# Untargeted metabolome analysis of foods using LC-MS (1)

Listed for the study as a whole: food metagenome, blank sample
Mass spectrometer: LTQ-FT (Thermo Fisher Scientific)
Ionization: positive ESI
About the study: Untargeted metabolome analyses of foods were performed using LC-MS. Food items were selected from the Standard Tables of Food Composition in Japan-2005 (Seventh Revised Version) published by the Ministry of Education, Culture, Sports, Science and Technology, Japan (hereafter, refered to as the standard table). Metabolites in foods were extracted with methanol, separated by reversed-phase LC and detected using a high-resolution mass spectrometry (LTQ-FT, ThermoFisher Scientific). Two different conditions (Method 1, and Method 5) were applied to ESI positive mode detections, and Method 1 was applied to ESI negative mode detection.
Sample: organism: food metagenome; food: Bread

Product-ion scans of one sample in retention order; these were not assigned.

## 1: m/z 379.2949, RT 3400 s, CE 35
msms = [(362.296, 100), (361.335, 59)]

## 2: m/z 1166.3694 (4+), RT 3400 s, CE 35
msms = [(1998.020, 13), (1984.449, 23), (1969.577, 18), (1951.452, 96), (1932.975, 18), (1928.559, 20), (1896.585, 17), (1869.989, 14), (1454.162, 12), (1453.355, 69), (1383.164, 100), (1345.311, 56), (1344.694, 23), (1140.408, 25), (1135.870, 37), (1118.921, 27), (1118.242, 65), (1090.222, 66), (1083.892, 10), (1083.199, 42), (1061.990, 16), (1037.725, 22)]

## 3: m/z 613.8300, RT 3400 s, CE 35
msms = [(604.186, 100), (596.053, 5), (595.111, 95), (585.396, 6), (581.334, 5), (577.397, 44), (570.304, 14), (567.399, 12), (566.324, 7), (557.641, 29), (555.912, 60), (553.673, 19), (532.965, 6), (521.422, 17), (484.335, 27), (478.712, 15), (433.369, 13), (393.179, 9), (386.994, 8), (385.031, 7), (330.964, 12), (184.138, 14)]

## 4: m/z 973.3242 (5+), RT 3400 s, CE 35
msms = [(1990.550, 18), (1979.924, 24), (1971.370, 42), (1943.298, 38), (1930.039, 95), (1928.981, 27), (1918.567, 60), (1899.206, 19), (1874.742, 17), (1855.653, 14), (1823.354, 76), (1681.471, 20), (1168.289, 69), (1140.288, 82), (1133.033, 16), (1111.733, 12), (1087.650, 100), (1059.003, 45), (1036.483, 11), (952.447, 18), (934.720, 68), (932.535, 13)]

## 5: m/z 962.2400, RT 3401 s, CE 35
msms = [(950.208, 17), (943.658, 9), (940.639, 50), (935.555, 17), (922.133, 65), (906.615, 100), (891.515, 12), (882.586, 64), (830.339, 37), (788.486, 71), (733.555, 13), (637.432, 8), (620.615, 18), (379.315, 27)]

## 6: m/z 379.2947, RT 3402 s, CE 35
msms = [(362.349, 57), (361.392, 100), (344.349, 2)]

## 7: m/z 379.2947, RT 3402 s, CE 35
msms = [(363.324, 100), (362.423, 32), (361.357, 6)]

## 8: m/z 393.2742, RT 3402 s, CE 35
msms = [(377.294, 100), (360.291, 10), (359.276, 13)]

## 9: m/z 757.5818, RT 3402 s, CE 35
msms = [(746.882, 11), (739.751, 100), (738.634, 30), (726.256, 30), (724.627, 13), (719.353, 20), (712.820, 48), (691.144, 16), (684.306, 15), (670.299, 77), (662.065, 10), (625.867, 9), (587.767, 21), (567.234, 42), (550.431, 14), (547.173, 7), (532.360, 14), (462.500, 31), (410.092, 15), (380.347, 7), (379.116, 89), (243.054, 6)]

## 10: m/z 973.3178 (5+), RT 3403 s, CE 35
msms = [(1990.828, 72), (1986.322, 16), (1983.580, 63), (1981.001, 39), (1978.278, 11), (1973.878, 11), (1961.374, 46), (1956.736, 100), (1954.785, 13), (1951.664, 12), (1949.908, 59), (1920.189, 32), (1912.745, 19), (1911.119, 21), (1895.278, 10), (1854.008, 73), (1449.668, 11), (1140.172, 19), (1087.622, 80), (1059.045, 22), (952.385, 15), (934.815, 64)]

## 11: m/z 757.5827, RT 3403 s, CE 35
msms = [(739.275, 79), (738.362, 71), (701.363, 44), (657.154, 26), (590.237, 20), (577.107, 10), (550.401, 49), (445.139, 9), (435.092, 9), (381.181, 23), (344.285, 30), (343.307, 25), (295.075, 36), (277.865, 100), (227.279, 20)]

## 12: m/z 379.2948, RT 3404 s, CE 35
msms = [(363.304, 100), (362.332, 38)]

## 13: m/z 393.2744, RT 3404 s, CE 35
msms = [(376.152, 3), (375.254, 100), (358.299, 73), (357.206, 4), (346.241, 26), (340.245, 5)]

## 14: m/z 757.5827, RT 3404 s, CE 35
msms = [(737.844, 15), (729.188, 11), (728.333, 61), (722.406, 26), (721.544, 100), (717.600, 56), (696.813, 19), (689.748, 34), (670.719, 24), (625.695, 9), (617.976, 31), (563.432, 9), (512.236, 9), (429.472, 11), (380.222, 42), (379.239, 45), (291.296, 10), (286.110, 14), (267.135, 14)]

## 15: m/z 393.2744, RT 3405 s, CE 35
msms = [(377.286, 100), (360.309, 6), (359.268, 16), (348.401, 7), (330.321, 2)]

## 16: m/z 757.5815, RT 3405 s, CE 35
msms = [(748.775, 17), (742.237, 47), (739.334, 82), (729.345, 28), (721.480, 37), (712.389, 15), (711.583, 44), (698.537, 53), (694.811, 20), (665.625, 29), (642.571, 16), (560.734, 16), (550.217, 47), (524.486, 23), (496.463, 14), (436.491, 40), (430.889, 15), (399.451, 16), (388.137, 15), (379.372, 100), (316.365, 13), (212.998, 27)]

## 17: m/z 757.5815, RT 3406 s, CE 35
msms = [(740.434, 40), (724.643, 29), (708.049, 100), (699.731, 27), (603.725, 58), (559.225, 16), (556.306, 38), (549.313, 87), (492.922, 17), (380.469, 33), (369.302, 25), (344.919, 6), (344.149, 27), (281.286, 16), (231.748, 18), (228.095, 46)]

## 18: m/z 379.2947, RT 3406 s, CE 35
msms = [(363.323, 100), (346.349, 2), (345.369, 2)]

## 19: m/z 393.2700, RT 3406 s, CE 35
msms = [(375.225, 100), (358.183, 65), (346.296, 27)]

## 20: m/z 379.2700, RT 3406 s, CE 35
msms = [(361.291, 100), (344.388, 2)]

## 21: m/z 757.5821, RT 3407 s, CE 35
msms = [(741.334, 30), (739.797, 14), (728.742, 100), (716.036, 12), (711.864, 30), (696.099, 59), (650.833, 17), (591.151, 27), (380.468, 9), (280.941, 14)]

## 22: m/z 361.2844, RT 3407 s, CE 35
msms = [(344.316, 100), (290.267, 33), (273.152, 9), (255.292, 4), (247.225, 4), (245.242, 9)]

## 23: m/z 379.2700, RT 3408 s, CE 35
msms = [(361.318, 100)]

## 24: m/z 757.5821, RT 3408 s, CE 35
msms = [(750.097, 100), (743.854, 70), (742.223, 25), (735.800, 17), (732.089, 27), (727.481, 10), (721.255, 16), (710.392, 32), (666.346, 27), (661.518, 54), (622.792, 10), (620.934, 28), (613.007, 15), (482.846, 5), (363.428, 23), (330.306, 7), (290.252, 6)]

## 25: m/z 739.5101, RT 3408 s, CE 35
msms = [(724.714, 92), (721.481, 59), (719.703, 37), (703.893, 43), (695.264, 34), (676.431, 62), (592.239, 49), (576.833, 100), (575.277, 31), (574.296, 14), (559.514, 46), (431.974, 53), (430.936, 57), (397.409, 20), (381.238, 41)]

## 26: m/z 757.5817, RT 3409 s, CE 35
msms = [(750.567, 43), (747.007, 34), (741.103, 37), (729.186, 35), (716.466, 22), (701.210, 29), (691.949, 100), (638.998, 48), (618.508, 19), (589.819, 35), (584.412, 28), (573.281, 46), (406.270, 10), (379.366, 27)]

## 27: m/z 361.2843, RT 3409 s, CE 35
msms = [(344.343, 100), (326.167, 2), (290.172, 40), (273.335, 11), (255.215, 6), (247.232, 2), (245.172, 6), (227.090, 4)]

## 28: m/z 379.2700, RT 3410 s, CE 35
msms = [(361.317, 100)]

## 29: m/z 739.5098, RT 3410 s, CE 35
msms = [(729.591, 18), (725.860, 18), (721.501, 14), (720.794, 27), (687.965, 12), (679.557, 8), (433.347, 6), (424.414, 6), (413.656, 24), (393.294, 13), (381.439, 10), (379.346, 100), (362.285, 7), (360.353, 7), (358.919, 7), (335.177, 4)]

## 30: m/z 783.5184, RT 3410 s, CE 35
msms = [(771.687, 6), (765.504, 8), (734.401, 11), (725.709, 22), (684.452, 17), (657.501, 4), (612.938, 4), (593.101, 16), (537.283, 22), (516.857, 3), (379.289, 100), (362.104, 3), (361.430, 10)]

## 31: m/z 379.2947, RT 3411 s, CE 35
msms = [(361.318, 100), (344.455, 2)]

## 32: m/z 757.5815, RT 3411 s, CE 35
msms = [(741.663, 100), (723.890, 23), (691.302, 31), (661.482, 25), (659.394, 13), (645.600, 14), (641.718, 21), (633.523, 15), (624.256, 27), (557.341, 28), (553.986, 13), (531.525, 11), (519.875, 25), (477.414, 15), (423.312, 22), (389.169, 26), (363.770, 32), (361.128, 21), (268.096, 16)]

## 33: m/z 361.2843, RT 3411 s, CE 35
msms = [(344.341, 100), (326.354, 3), (290.233, 38), (273.246, 11), (255.102, 5), (247.103, 3), (245.222, 9), (227.173, 3)]

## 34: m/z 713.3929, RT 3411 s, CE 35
msms = [(692.499, 14), (683.683, 41), (661.913, 80), (660.641, 35), (659.440, 23), (658.377, 10), (631.455, 20), (621.721, 34), (613.625, 40), (560.292, 51), (547.367, 58), (532.013, 66), (517.153, 30), (484.817, 25), (483.973, 19), (450.233, 30), (428.842, 100), (363.052, 12), (350.328, 35), (328.229, 52)]

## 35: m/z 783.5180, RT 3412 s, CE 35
msms = [(774.101, 28), (765.393, 26), (759.251, 51), (747.434, 4), (740.943, 12), (739.174, 9), (737.288, 5), (697.073, 4), (691.524, 14), (685.990, 57), (647.091, 23), (583.588, 51), (577.085, 68), (575.842, 5), (499.313, 6), (403.267, 8), (394.254, 9), (389.207, 5), (379.273, 100)]

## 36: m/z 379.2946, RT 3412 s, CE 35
msms = [(361.360, 100), (344.348, 2)]

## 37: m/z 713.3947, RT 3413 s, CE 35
msms = [(705.751, 21), (704.089, 31), (697.558, 32), (696.836, 42), (695.138, 100), (691.853, 30), (673.530, 16), (660.738, 24), (658.529, 57), (646.996, 26), (633.972, 66), (631.386, 95), (619.110, 45), (602.384, 17), (596.757, 18), (560.084, 73), (548.031, 21), (532.064, 43), (517.336, 62), (429.212, 43), (379.418, 28), (372.010, 20)]

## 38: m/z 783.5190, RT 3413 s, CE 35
msms = [(772.243, 58), (765.583, 22), (764.380, 14), (763.716, 5), (759.753, 5), (747.852, 9), (687.690, 31), (644.127, 12), (629.614, 10), (627.076, 11), (587.819, 36), (582.838, 31), (579.151, 8), (563.134, 8), (562.533, 15), (561.721, 21), (502.492, 8), (421.504, 13), (380.092, 3), (379.227, 100), (361.386, 44)]

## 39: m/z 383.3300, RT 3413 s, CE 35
msms = [(365.311, 100)]

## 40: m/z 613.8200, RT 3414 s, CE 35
msms = [(602.809, 33), (596.685, 7), (595.444, 100), (592.097, 42), (591.300, 13), (581.232, 23), (577.316, 6), (573.915, 24), (568.016, 46), (526.466, 24), (523.250, 48), (521.130, 9), (518.955, 21), (493.349, 14), (484.308, 35), (469.326, 14), (466.225, 14), (429.508, 33), (417.131, 23), (377.314, 23), (352.361, 20), (326.941, 16)]

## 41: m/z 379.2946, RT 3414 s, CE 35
msms = [(361.323, 100)]

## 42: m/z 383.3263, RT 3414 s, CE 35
msms = [(365.343, 100)]

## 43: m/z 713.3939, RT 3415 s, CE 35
msms = [(695.779, 18), (695.086, 31), (669.538, 15), (660.926, 12), (660.251, 30), (651.911, 100), (649.844, 45), (648.177, 18), (631.543, 50), (604.892, 15), (600.704, 88), (573.660, 20), (560.305, 25), (533.118, 40), (532.055, 21), (517.297, 18), (494.050, 19), (429.251, 78), (385.287, 12), (380.327, 22), (372.022, 14), (274.167, 32)]

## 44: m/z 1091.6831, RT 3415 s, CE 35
msms = [(1079.708, 16), (1077.539, 56), (1047.716, 67), (1045.510, 45), (969.367, 73), (967.549, 100), (939.875, 30), (912.278, 24), (868.604, 12), (507.705, 17)]

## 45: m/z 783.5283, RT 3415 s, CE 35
msms = [(766.922, 11), (766.105, 18), (746.196, 35), (739.367, 19), (738.579, 25), (718.000, 54), (701.979, 39), (696.483, 22), (689.358, 19), (664.472, 8), (661.577, 7), (658.090, 81), (649.249, 5), (561.700, 5), (540.915, 7), (527.302, 31), (506.546, 5), (417.428, 10), (379.377, 100), (361.377, 42), (341.244, 9), (257.032, 13)]

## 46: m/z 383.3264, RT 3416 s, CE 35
msms = [(365.396, 100), (364.342, 6)]

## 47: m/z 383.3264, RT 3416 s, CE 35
msms = [(366.401, 100), (303.351, 2)]

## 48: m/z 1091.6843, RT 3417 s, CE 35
msms = [(1076.114, 90), (1074.971, 100), (1065.370, 13), (928.796, 58), (870.244, 75), (808.810, 27), (768.299, 48)]

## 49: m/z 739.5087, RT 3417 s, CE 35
msms = [(732.602, 15), (730.616, 12), (725.197, 40), (724.260, 49), (723.195, 23), (721.459, 57), (695.183, 16), (685.125, 33), (682.960, 12), (677.710, 10), (629.327, 23), (617.990, 27), (513.476, 19), (489.472, 11), (427.665, 19), (415.176, 18), (403.488, 12), (380.156, 14), (379.159, 100), (372.346, 10), (360.439, 15), (338.673, 11)]

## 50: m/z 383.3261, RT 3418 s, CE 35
msms = [(366.315, 100)]

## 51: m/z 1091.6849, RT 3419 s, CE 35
msms = [(1073.747, 100), (1029.777, 31), (997.023, 41), (929.630, 21), (894.185, 12), (870.652, 26), (848.584, 26), (734.283, 57), (713.504, 54), (712.308, 44), (624.331, 31), (506.547, 24), (435.075, 30), (344.395, 21)]

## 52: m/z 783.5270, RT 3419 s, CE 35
msms = [(765.587, 41), (764.716, 75), (759.095, 44), (747.783, 34), (746.387, 36), (731.539, 17), (729.957, 50), (685.648, 18), (668.788, 25), (647.519, 35), (605.837, 73), (590.540, 66), (587.509, 100), (564.229, 74), (556.188, 24), (511.751, 38), (511.078, 50), (422.091, 31), (409.078, 18), (382.671, 31), (380.181, 23), (379.357, 42)]

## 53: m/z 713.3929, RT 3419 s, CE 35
msms = [(700.383, 100), (697.134, 12), (696.154, 88), (695.379, 12), (678.074, 18), (675.668, 18), (673.056, 41), (661.085, 16), (644.511, 13), (641.017, 39), (628.835, 39), (625.570, 18), (616.091, 41), (612.362, 17), (602.921, 18), (572.803, 16), (566.966, 12), (561.004, 14), (549.292, 22), (546.169, 20), (530.303, 18), (308.336, 20)]

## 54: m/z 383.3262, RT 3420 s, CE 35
msms = [(366.353, 100), (365.357, 21)]

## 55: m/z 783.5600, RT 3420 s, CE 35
msms = [(771.475, 67), (766.993, 25), (765.223, 10), (759.700, 100), (704.205, 35), (695.594, 18), (655.997, 23), (650.613, 36), (647.363, 8), (542.342, 26), (532.267, 18), (425.497, 70), (379.234, 73)]

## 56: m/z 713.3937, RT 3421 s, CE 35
msms = [(703.992, 100), (701.439, 32), (700.393, 26), (695.458, 32), (681.801, 13), (678.000, 18), (675.257, 22), (672.277, 18), (671.340, 12), (667.616, 18), (661.144, 28), (659.557, 8), (652.302, 12), (646.943, 10), (635.093, 12), (633.891, 19), (632.387, 11), (630.934, 13), (576.287, 21), (560.038, 10), (483.545, 22), (431.349, 9)]

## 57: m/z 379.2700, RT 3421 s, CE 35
msms = [(361.312, 100), (344.420, 2)]

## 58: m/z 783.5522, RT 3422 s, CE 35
msms = [(767.102, 51), (765.302, 14), (763.871, 13), (751.896, 4), (746.277, 9), (733.593, 8), (670.226, 4), (652.726, 29), (635.576, 23), (624.391, 6), (583.477, 16), (561.540, 41), (556.081, 16), (549.989, 17), (545.743, 14), (520.599, 24), (461.259, 7), (454.418, 5), (387.659, 7), (379.235, 100), (353.247, 8), (324.000, 5)]

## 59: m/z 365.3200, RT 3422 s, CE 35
msms = [(348.342, 100), (320.222, 3), (259.299, 5)]

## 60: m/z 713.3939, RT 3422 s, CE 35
msms = [(705.548, 100), (700.413, 73), (697.313, 35), (695.892, 22), (667.819, 29), (652.816, 86), (649.044, 15), (647.674, 49), (639.933, 18), (605.196, 30), (603.250, 12), (573.587, 17), (563.362, 14), (561.311, 54), (551.274, 93), (531.222, 16), (501.401, 20), (499.385, 25), (496.548, 20), (473.053, 36), (429.159, 22), (411.849, 20)]

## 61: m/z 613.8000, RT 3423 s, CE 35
msms = [(604.409, 52), (603.748, 39), (602.162, 100), (597.226, 21), (595.948, 53), (595.144, 49), (591.480, 36), (573.816, 80), (569.948, 21), (527.875, 64), (517.968, 22), (511.690, 67), (484.484, 29), (477.565, 20), (400.895, 34), (399.448, 18), (386.417, 18), (361.328, 62), (314.100, 24), (296.905, 28), (284.026, 37), (277.040, 32)]

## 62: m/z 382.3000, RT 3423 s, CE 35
msms = [(364.304, 100), (363.323, 41), (362.423, 15)]

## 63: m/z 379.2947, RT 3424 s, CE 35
msms = [(362.311, 38), (361.352, 100)]
